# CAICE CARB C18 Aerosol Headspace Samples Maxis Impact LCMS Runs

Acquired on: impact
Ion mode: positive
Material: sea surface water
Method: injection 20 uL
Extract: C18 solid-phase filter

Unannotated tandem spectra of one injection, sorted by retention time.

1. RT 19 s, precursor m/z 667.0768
267.9604 3
331.9575 3
353.9522 3
391.9913 3
475.9969 4
477.9826 6
479.5631 3
540.0078 6
558.0057 4
621.7582 4
622.0251 100
623.0336 21
624.0250 10
625.0411 3

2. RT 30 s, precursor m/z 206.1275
92.0416 10
101.0148 19
102.9980 11
130.0590 11
131.0625 25
132.0665 12
145.0733 31
157.0732 15
159.0925 100
160.0958 26
177.1026 43
178.1016 17
189.0980 10
191.0728 11

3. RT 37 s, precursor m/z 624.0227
393.9702 4
415.9717 3
455.9857 3
477.9894 4
540.0052 14
558.0151 5
622.0281 100

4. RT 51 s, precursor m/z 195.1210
48.0368 3
58.9309 3
63.0776 3
104.0484 13
105.0495 4
111.9863 3
130.0417 3
131.0154 3
131.0602 100
132.0634 19
132.9572 3
133.0627 3

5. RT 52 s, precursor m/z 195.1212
96.0702 10
98.9745 7
104.0501 19
105.0596 6
115.0499 6
118.1095 9
131.0612 100
132.0256 7
132.0630 11
134.9965 10
147.0611 9
149.1035 7
151.1134 8
193.0954 6

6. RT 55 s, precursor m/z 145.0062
76.1011 9
114.9539 9
131.0604 46
132.0672 100
133.0695 5
133.0856 9

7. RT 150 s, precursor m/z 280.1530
201.0539 14
210.0995 20
211.1014 14
219.0880 16
221.0840 18
234.1018 38
235.0708 14
235.0992 19
236.1055 100
237.1149 18
248.1103 14
251.1312 82
252.1356 42
263.1344 36

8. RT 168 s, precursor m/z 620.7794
125.9896 10
274.9348 8
290.9297 8
333.9519 9
351.9599 11
393.9676 16
413.9752 15
415.9742 18
455.9880 14
457.9856 9
475.9944 29
477.9883 38
540.0063 100
558.0150 45

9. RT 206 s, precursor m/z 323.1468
183.0906 8
196.0942 8
221.0848 15
233.0773 8
235.0966 26
236.1063 100
236.1566 8
248.0994 9
250.1231 15
279.0889 8
294.1139 13
305.1445 9
308.1159 8
308.1440 22

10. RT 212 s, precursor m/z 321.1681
88.0488 5
189.0252 6
211.0957 7
236.1077 8
248.1053 14
249.1108 8
274.1369 11
275.1234 7
286.1390 8
291.1618 100
292.1625 17
303.1628 32
304.1576 6
321.1727 24

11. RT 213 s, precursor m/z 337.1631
212.1041 6
220.0969 7
221.0846 20
234.1107 9
235.1030 19
236.1063 100
237.1135 11
250.1222 6
260.1187 6
276.1428 16
280.1198 7
289.1609 6
303.1805 6
319.1589 6

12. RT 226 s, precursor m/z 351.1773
68.0034 8
121.0123 9
209.0906 8
221.0806 8
234.0194 9
235.0990 34
236.1072 100
247.0982 12
247.1232 8
248.0995 14
251.1312 8
334.1559 8
336.1538 11
337.2570 8
